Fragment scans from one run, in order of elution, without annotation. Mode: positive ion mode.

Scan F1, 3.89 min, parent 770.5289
x = np.array([770.532,752.520,184.073,369.350,753.529,367.332,383.329,710.395,435.343,383.342,477.348])
abundance = np.array([100,31,14,3,3,2,2,1,1,1,1])

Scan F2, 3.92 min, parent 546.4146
x = np.array([369.351,546.412,427.300,487.280,383.331,147.116,243.210,399.267,161.132,529.381,135.115])
abundance = np.array([100,25,6,4,4,3,3,2,2,2,2])

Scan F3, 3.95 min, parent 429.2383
x = np.array([429.239,411.359,184.073,165.092,317.279,383.337,355.232,124.998,86.100,334.292,185.139,185.075,317.087,83.089,393.346,191.105,109.102,221.084])
abundance = np.array([100,34,33,9,8,7,5,4,4,4,3,3,3,2,2,2,2,1])

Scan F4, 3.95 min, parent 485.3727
x = np.array([383.328,172.984,59.062,412.287,258.989])
abundance = np.array([100,93,82,32,13])

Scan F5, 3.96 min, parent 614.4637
x = np.array([614.462,177.091,369.353,383.330,319.191,597.410,367.337,370.362,459.030,133.073,421.363,414.229,395.358,597.458,579.471,563.335,467.380,597.212])
abundance = np.array([100,24,18,14,6,5,4,3,3,2,2,2,2,2,2,2,2,1])

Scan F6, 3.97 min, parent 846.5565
x = np.array([846.554,828.551,184.073,787.486,650.399,620.390,663.505])
abundance = np.array([100,65,20,2,2,1,1])

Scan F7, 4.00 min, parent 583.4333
x = np.array([583.435,369.354,383.327,523.372,330.956,273.268,247.243,161.135,367.340])
abundance = np.array([100,43,22,19,8,8,7,6,4])

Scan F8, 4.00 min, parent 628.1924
x = np.array([371.100,355.072,628.195,445.119,223.065,341.027,281.053,369.353,267.001,429.091,297.081,611.163,207.034,285.016,359.025,593.158,363.164,225.041])
abundance = np.array([100,85,68,31,26,21,20,17,16,16,9,7,7,6,5,5,5,5])

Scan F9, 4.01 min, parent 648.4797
x = np.array([369.353,648.471,613.441,631.463,245.100,371.356,227.097,631.439,370.358,209.078,467.378,123.119,258.283,184.075,179.179,287.277,646.378,630.499])
abundance = np.array([100,33,10,10,9,8,6,5,5,4,3,3,3,3,3,2,2,2])

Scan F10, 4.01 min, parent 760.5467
x = np.array([742.536,760.547,184.073,743.447,370.363])
abundance = np.array([100,90,24,2,2])

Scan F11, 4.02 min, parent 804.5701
x = np.array([804.573,184.072,413.267,786.565,414.271,414.338,801.953,621.484,745.514,772.570,754.512,367.341,704.458,383.335,772.537,704.505,603.499,787.561])
abundance = np.array([100,13,10,9,8,3,1,1,1,1,1,1,1,1,1,1,1,1])

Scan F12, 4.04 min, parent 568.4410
x = np.array([568.449,102.129,508.361,515.445,102.142,515.481,412.280,279.230,551.430,508.395])
abundance = np.array([100,30,13,6,4,4,2,2,1,1])

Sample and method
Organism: Rattus norvegicus
This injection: treatment: ad libitum feeding; genotype: low capacity runner; method: reversed phase LC-QTOF; time: 52 weeks of diet; material: plasma; feeding state: Fed
Data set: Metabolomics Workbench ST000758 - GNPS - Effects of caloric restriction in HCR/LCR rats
